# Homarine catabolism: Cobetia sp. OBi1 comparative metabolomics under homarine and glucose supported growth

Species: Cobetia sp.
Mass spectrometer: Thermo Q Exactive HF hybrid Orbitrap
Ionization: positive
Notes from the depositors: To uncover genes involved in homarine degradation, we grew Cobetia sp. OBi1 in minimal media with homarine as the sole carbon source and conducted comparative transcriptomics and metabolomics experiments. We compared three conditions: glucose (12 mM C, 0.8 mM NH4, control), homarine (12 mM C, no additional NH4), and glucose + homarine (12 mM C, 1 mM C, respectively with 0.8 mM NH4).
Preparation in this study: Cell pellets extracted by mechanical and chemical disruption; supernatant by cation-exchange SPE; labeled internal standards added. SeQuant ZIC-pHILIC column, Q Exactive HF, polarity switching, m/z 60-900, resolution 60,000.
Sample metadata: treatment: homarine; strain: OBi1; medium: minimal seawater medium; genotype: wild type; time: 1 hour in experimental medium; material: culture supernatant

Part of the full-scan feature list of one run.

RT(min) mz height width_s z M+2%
6.84 83.061 3.4e6 61 - -
6.84 100.113 2.5e5 47 - -
6.84 132.102 2.4e5 23 - -
6.87 171.092 4.6e5 6 - -
6.89 118.123 1.2e6 32 - -
6.89 119.061 7.0e5 43 - -
6.89 223.097 3.1e5 17 - -
6.89 213.099 2.6e5 26 - -
6.90 127.073 9.0e5 20 - -
6.93 148.097 4.3e5 12 - -
6.95 60.065 3.1e5 55 - -
6.96 355.147 2.3e5 20 - -
6.98 128.071 2.8e5 12 - -
6.98 106.087 2.7e5 31 - -
6.98 146.082 2.5e5 15 - -
6.99 100.076 4.5e5 77 - -
6.99 102.092 2.2e5 20 - -
7.01 160.037 2.4e5 27 - -
7.02 140.034 8.7e5 14 - -
7.04 117.049 9.1e6 17 1 2
7.04 233.090 6.8e5 11 - -
7.04 137.970 2.7e5 18 - -
7.05 130.159 8.6e5 76 - -
7.05 164.092 6.4e5 14 - -
7.05 113.108 5.2e5 175 - -
7.06 168.066 1.1e6 24 - -
7.06 108.081 3.0e5 13 - -
7.08 116.052 2.2e5 17 - -
7.12 122.082 5.0e5 26 - -
7.18 78.035 3.2e5 27 - -
7.20 60.045 2.5e5 93 - -
7.23 87.094 4.0e5 13 - -
7.23 183.016 3.1e5 13 - -
7.24 181.012 6.0e7 19 - -
7.24 154.050 3.8e6 14 1 -
7.24 133.099 1.0e6 15 - -
7.24 93.058 4.2e5 58 - -
7.26 96.045 7.2e5 58 - -
7.26 72.082 3.9e5 57 - -
7.29 182.015 2.0e6 19 - -
7.29 118.087 1.1e6 7 - -
7.30 92.038 1.7e6 160 - -
7.30 180.009 1.1e6 19 - -
7.30 318.060 2.2e5 17 - -
7.32 83.061 3.1e6 339 - -
7.32 138.477 5.0e5 32 - -
7.32 78.035 3.0e5 18 - -
7.33 275.103 7.1e5 7 - -
7.33 181.061 4.4e5 12 - -
7.33 137.935 2.3e5 33 - -
7.35 138.140 4.3e5 10 - -
7.36 137.969 3.6e5 12 - -
7.38 141.001 2.8e5 365 - -
7.38 185.067 2.6e5 12 - -
7.39 122.082 4.5e5 14 - -
7.42 182.154 2.7e5 16 - -
7.44 124.100 2.2e7 19 - -
7.44 118.087 1.8e6 12 - -
7.44 123.097 5.6e5 17 - -
7.44 123.103 2.3e5 15 - -
7.47 124.040 4.3e5 10 - -
7.50 190.050 5.7e5 11 - -
7.53 144.077 2.9e5 38 - -
7.56 88.076 8.5e5 21 - -
7.57 157.061 2.4e5 13 - -
7.59 166.108 3.4e5 14 - -
7.59 208.117 3.1e5 12 - -
7.60 144.982 3.6e5 950 - -
7.62 122.082 5.7e5 27 - -
7.62 499.189 3.6e5 57 - -
7.62 191.090 2.9e5 15 - -
7.63 230.049 5.1e5 15 - -
7.63 124.040 4.5e5 71 - -
7.63 148.097 2.4e5 15 - -
7.69 61.040 3.8e5 36 - -
7.69 86.061 2.9e5 43 - -
7.71 171.092 2.4e5 4 - -
7.72 139.050 2.1e6 8 1 -
7.78 139.143 3.6e5 20 - -
7.78 177.055 2.5e5 598 - -
7.78 153.066 2.4e5 16 - -
7.80 261.088 2.1e6 113 1 6
7.83 277.062 8.2e5 81 - -
7.83 140.034 5.2e5 13 1 -
7.89 190.108 5.5e5 143 - -
7.98 212.095 3.4e6 255 - -
7.98 477.206 3.6e5 59 - -
8.00 111.092 2.5e5 120 - -
8.01 342.170 4.0e5 69 - -
8.06 154.050 1.2e6 12 - -
8.06 144.077 2.8e5 70 - -
8.11 127.051 4.4e6 12 1 1
8.11 81.045 6.0e5 12 1 -
8.13 128.054 2.7e5 10 1 -
8.17 126.137 3.9e5 5 - -
8.17 111.067 2.3e5 130 - -
8.22 95.069 2.9e5 51 - -
8.25 95.025 3.1e5 17 1 -
8.25 113.035 2.6e5 9 - -
8.31 304.105 7.3e5 18 1 -
8.36 155.054 1.1e7 17 - -
8.36 126.137 2.1e6 13 1 -
8.36 80.132 7.1e5 14 - -
8.36 130.159 5.2e5 54 - -
8.36 124.087 4.0e5 39 - -
8.36 200.112 3.4e5 17 1 -
8.36 193.010 2.6e5 16 - -
8.36 237.936 2.5e5 12 - -
8.38 72.082 4.3e5 34 1 -
8.38 112.062 3.3e5 7 - -
8.39 70.066 3.1e5 117 - -
8.39 95.061 2.4e5 21 - -
8.41 177.036 1.1e6 18 - -
8.41 156.058 4.9e5 17 1 -
8.41 154.057 2.3e5 16 - -
8.52 61.040 3.8e5 104 - -
8.52 72.082 3.2e5 14 - -
8.55 86.061 3.0e5 201 - -
8.58 129.103 3.2e5 14 1 -
8.59 112.040 1.1e6 12 1 -
8.63 122.082 3.2e6 19 - -
8.63 234.078 3.2e5 144 - -
8.63 360.180 2.4e5 19 - -
8.67 130.087 2.3e5 16 - -
8.73 114.092 2.7e5 39 - -
8.75 72.082 2.7e5 8 - -
8.83 224.128 1.5e6 16 1 -
8.89 171.113 9.5e5 206 - -
8.97 95.069 2.2e5 43 - -
9.03 116.071 8.5e5 15 - -
9.03 113.108 3.6e5 4 - -
9.05 122.109 1.6e6 13 - -
9.05 121.102 4.0e5 8 - -
9.05 70.066 2.4e5 62 - -
9.06 123.115 6.6e6 14 1 1
9.06 77.110 5.7e5 13 1 -
9.08 169.072 2.6e6 13 1 5
9.08 152.046 2.7e5 13 1 -
9.09 161.092 4.4e6 13 1 1
9.09 144.066 1.3e6 13 1 -
9.09 194.118 1.3e6 16 1 -
9.09 191.054 3.8e5 13 1 -
9.19 124.087 3.3e5 69 - -
9.22 72.082 2.8e5 53 - -
9.33 60.045 2.4e5 36 - -
9.36 104.071 3.1e6 223 1 -
9.36 130.159 5.0e5 29 - -
9.36 139.018 2.7e5 58 1 -
9.38 94.046 2.3e5 8 - -
9.39 255.101 2.4e5 146 - -
9.50 143.082 2.0e7 14 1 -
9.50 97.077 3.5e5 12 - -
9.50 100.076 2.8e5 43 - -
9.53 113.108 3.0e5 21 - -
9.56 89.035 3.3e5 8 - -
9.61 162.076 8.5e6 11 1 1
9.61 106.087 4.5e6 21 1 -
9.61 88.076 1.1e6 240 1 -
9.61 98.061 9.5e5 11 1 -
9.61 144.066 7.7e5 12 1 -
9.61 89.035 2.9e5 6 - -
9.62 116.071 3.7e5 12 - -
9.73 61.040 3.0e5 6 - -
9.77 107.050 2.4e5 25 1 -
9.88 113.108 2.5e5 7 - -
9.91 130.047 9.8e5 14 1 5
9.91 120.066 4.1e5 14 1 -
9.96 72.082 2.5e5 15 - -
10.02 124.087 2.8e5 34 - -
10.02 113.108 2.4e5 15 - -
10.20 207.018 3.2e5 113 - -
10.20 140.034 3.0e5 16 1 -
10.20 193.002 2.5e5 111 - -
10.27 61.040 3.2e5 63 - -
10.27 60.045 2.8e5 62 - -
10.33 100.076 2.2e5 24 1 -
10.48 156.077 4.4e5 32 - -
10.49 157.074 3.8e6 31 1 -
10.49 111.069 1.2e6 31 1 -
10.49 124.087 2.6e5 13 - -
10.59 124.087 2.4e5 4 - -
10.62 100.076 2.9e5 45 - -
10.63 72.082 3.1e5 33 - -
10.63 60.045 2.8e5 15 - -
10.68 309.041 4.7e5 524 - -
10.68 114.092 2.6e5 113 - -
10.69 94.046 2.7e5 77 - -
10.71 90.056 3.9e5 15 1 -
10.72 93.074 3.7e6 16 1 -
10.72 60.045 2.9e5 8 - -
10.83 124.087 2.8e5 28 - -
10.85 62.061 9.3e5 565 - -
10.89 61.040 3.7e5 28 - -
10.92 375.038 2.2e5 18 - -
10.94 94.046 2.6e5 11 - -
10.95 353.056 2.9e6 15 1 -
11.05 159.077 7.7e6 13 1 1
11.05 60.045 3.0e5 24 - -
11.06 130.159 4.8e5 141 - -
11.11 124.087 2.7e5 9 1 -
11.26 132.102 2.2e5 6 - -
11.28 114.092 2.9e5 26 - -
11.28 124.087 2.5e5 6 - -
11.31 106.050 3.7e5 10 1 -
11.31 94.046 2.9e5 33 - -
11.32 132.102 2.5e5 8 1 -
11.37 146.093 2.5e5 14 1 -
11.40 148.061 1.3e6 13 1 -
11.40 130.050 2.6e5 10 - -
11.42 60.045 3.2e5 16 - -
11.42 84.045 2.3e5 13 - -
11.49 90.056 2.4e5 14 - -
11.51 60.045 3.3e5 8 - -
11.54 365.106 2.7e5 40 1 -
11.61 124.087 2.2e5 7 - -
11.64 61.040 2.9e5 18 - -
11.67 114.092 2.4e5 36 - -
11.70 367.095 2.8e6 444 - -
11.76 61.040 2.9e5 50 - -
11.81 124.087 2.2e5 11 - -
11.85 176.103 2.6e5 14 1 -
11.92 60.058 2.3e5 22 - -
12.11 173.031 3.9e5 12 1 6
12.12 60.045 3.5e5 9 - -
12.22 124.087 2.3e5 13 - -
12.26 60.058 2.5e5 20 - -
12.40 124.087 2.2e5 8 - -
12.42 114.092 2.4e5 31 - -
12.43 297.160 7.1e5 155 1 6
12.43 418.160 2.4e5 14 1 14
12.45 377.146 1.5e6 13 - -
12.45 372.191 1.3e6 13 - -
12.48 60.045 3.6e5 19 - -
12.56 60.045 3.6e5 15 - -
12.57 60.058 2.5e5 15 - -
12.71 130.159 2.4e5 34 - -
12.73 90.092 2.3e5 12 - -
12.83 100.076 2.4e5 7 1 -
12.87 60.058 2.5e5 18 - -
12.90 60.058 2.6e5 5 - -
12.93 94.046 3.1e5 68 - -
13.00 60.045 3.9e5 25 - -
13.07 94.046 3.2e5 4 - -
13.10 114.092 2.4e5 35 - -
13.12 100.076 2.3e5 13 - -
13.35 124.087 2.2e5 15 - -
13.37 319.108 1.0e6 12 1 5
13.37 348.050 3.5e5 15 1 18
13.59 60.045 4.1e5 33 - -
13.65 114.092 2.4e5 14 - -
13.68 130.159 2.2e5 14 - -
13.77 138.055 1.3e8 4 1 -
13.77 60.045 6.1e5 5 - -
13.77 124.041 6.0e5 16 - -
13.77 196.108 5.0e5 4 - -
13.77 139.052 4.4e5 4 - -
13.77 96.045 4.1e5 4 - -
13.77 94.046 4.0e5 44 - -
13.77 141.001 2.8e5 52 - -
13.77 114.092 2.6e5 7 - -
13.77 95.069 2.4e5 4 - -
13.85 124.087 2.2e5 21 - -
13.99 60.045 4.8e5 17 - -
14.03 100.076 2.6e5 75 - -
14.05 130.159 2.5e5 71 - -
14.07 250.988 2.2e6 586 1 -
14.07 202.997 3.5e5 23 - -
14.08 215.081 6.8e5 15 - -
14.08 94.046 3.3e5 19 - -
14.10 133.028 3.4e5 10 - -
14.13 244.024 5.4e5 18 1 -
14.14 60.058 2.9e5 105 - -
14.16 60.045 4.7e5 10 - -
14.25 297.159 5.3e5 7 1 6
14.29 60.045 4.0e5 4 - -
14.30 114.092 2.6e5 41 - -
14.36 60.045 4.0e5 5 - -
14.51 60.045 4.5e5 15 - -
14.57 94.046 3.2e5 28 - -
14.57 114.092 2.4e5 7 - -
14.60 138.055 3.7e6 4 1 -
14.66 60.045 4.9e5 9 - -
14.71 74.097 4.8e6 669 - -
14.79 75.101 2.4e5 13 - -
14.82 60.045 4.7e5 7 - -
14.93 124.042 4.7e5 54 - -
15.01 114.092 2.5e5 26 - -
15.18 60.045 5.0e5 21 - -
15.23 60.058 2.7e5 42 - -
15.35 60.045 5.0e5 7 - -
15.42 60.058 2.5e5 8 1 -
15.66 138.055 1.4e8 4 1 -
15.66 196.108 6.4e6 4 - -
15.66 94.066 4.5e6 4 1 -
15.66 60.065 1.2e6 596 - -
15.66 100.113 9.0e5 49 - -
15.66 60.045 8.5e5 22 - -
15.66 139.052 6.2e5 4 - -
15.66 124.042 6.0e5 28 - -
15.66 60.058 3.8e5 20 - -
15.66 96.045 3.2e5 6 - -
15.66 114.092 2.9e5 60 - -
15.82 141.001 2.8e5 12 - -
15.88 60.058 2.4e5 5 - -
15.90 60.045 5.7e5 9 - -
15.93 60.058 2.7e5 20 - -
15.97 141.001 2.4e5 6 - -
16.04 141.001 2.6e5 22 - -
16.13 104.071 3.5e5 49 - -
16.14 124.042 4.8e5 20 - -
16.16 60.045 5.5e5 7 - -
16.36 124.042 5.1e5 26 - -
16.47 100.076 2.2e5 31 1 -
16.50 60.045 5.8e5 7 - -
16.56 114.092 2.7e5 30 - -
16.67 60.045 5.7e5 7 - -
16.69 104.071 2.9e5 7 - -
16.81 104.071 3.3e5 19 - -
16.84 124.042 4.9e5 17 - -
16.84 115.087 2.4e5 47 1 -
16.89 60.045 5.8e5 8 - -
17.18 60.045 5.7e5 9 - -
17.31 60.045 5.5e5 7 - -
17.40 104.071 3.2e5 107 - -
17.53 92.038 3.0e5 7 - -
17.57 138.055 1.5e7 4 1 -
17.57 60.045 6.3e5 14 - -
17.57 196.108 5.3e5 4 - -
17.57 64.017 2.6e5 39 - -
17.65 100.076 2.3e5 34 - -
17.71 92.038 3.0e5 44 - -
17.76 60.045 6.0e5 8 - -
17.76 114.092 2.9e5 63 - -
17.87 60.058 2.9e5 146 - -
17.98 114.092 2.5e5 10 - -
17.99 60.045 6.2e5 10 - -
18.07 94.046 3.5e5 145 - -
18.10 83.061 2.4e6 249 1 -
18.10 64.017 2.3e5 16 - -
18.12 164.067 3.8e6 468 - -
18.20 60.045 6.6e5 5 - -
18.28 60.045 6.4e5 4 - -
18.29 138.055 3.1e6 4 1 -
18.34 391.285 1.0e6 6 1 -
18.40 92.038 2.9e5 34 - -
18.42 114.092 2.8e5 31 - -
18.52 60.045 6.6e5 21 - -
18.60 114.092 2.8e5 10 - -
18.60 122.007 2.7e5 203 - -
18.85 138.055 2.4e6 4 1 -
18.88 114.092 2.7e5 19 - -
18.96 60.045 6.5e5 16 - -
18.99 60.058 2.5e5 11 - -
19.14 92.038 2.6e5 22 - -
19.19 114.092 2.6e5 11 - -
19.22 60.058 2.4e5 14 - -
19.25 60.045 7.1e5 13 - -
19.32 104.071 2.9e5 30 - -
19.42 114.092 2.8e5 16 - -
19.44 104.071 3.0e5 16 1 -
19.47 92.038 2.6e5 73 - -
19.49 60.058 2.3e5 39 - -
19.52 114.092 2.9e5 25 - -
19.53 60.045 6.7e5 9 - -
19.61 124.042 5.1e5 71 - -
19.72 104.071 2.8e5 25 - -
19.87 139.018 1.3e6 468 - -
19.87 166.065 6.0e5 467 - -
19.91 112.062 2.4e5 14 - -
19.91 100.076 2.4e5 85 - -
19.92 72.082 2.2e5 21 - -
19.97 94.046 3.3e5 65 - -
19.98 197.009 2.7e5 318 - -
19.98 100.076 2.5e5 35 - -
20.03 181.031 3.5e5 380 - -
20.08 165.068 4.1e5 466 - -
20.14 391.285 3.1e6 3 1 -
20.15 64.017 2.3e5 32 - -
20.17 180.045 4.0e5 297 - -
20.22 62.061 3.0e5 4 - -
20.22 104.071 2.8e5 12 1 -
20.23 125.038 7.0e5 642 - -
20.30 62.061 3.4e5 44 - -
20.30 114.092 3.0e5 42 - -
20.33 124.042 5.5e5 29 - -
20.34 141.001 2.7e5 58 - -
20.43 391.285 8.1e5 9 1 -
20.43 447.348 5.4e5 3 1 -
20.47 104.071 2.7e5 16 - -
20.47 141.001 2.6e5 5 - -
20.54 104.071 3.0e5 7 - -
20.68 104.071 2.8e5 19 - -
20.68 82.014 2.4e5 552 - -
20.68 100.025 2.4e5 18 - -
20.71 124.042 5.5e5 16 - -
20.82 100.025 2.5e5 11 - -
20.84 92.038 2.9e5 23 - -
20.96 94.046 3.3e5 41 - -
20.99 138.055 5.2e6 4 1 -
20.99 391.285 2.7e6 4 1 4
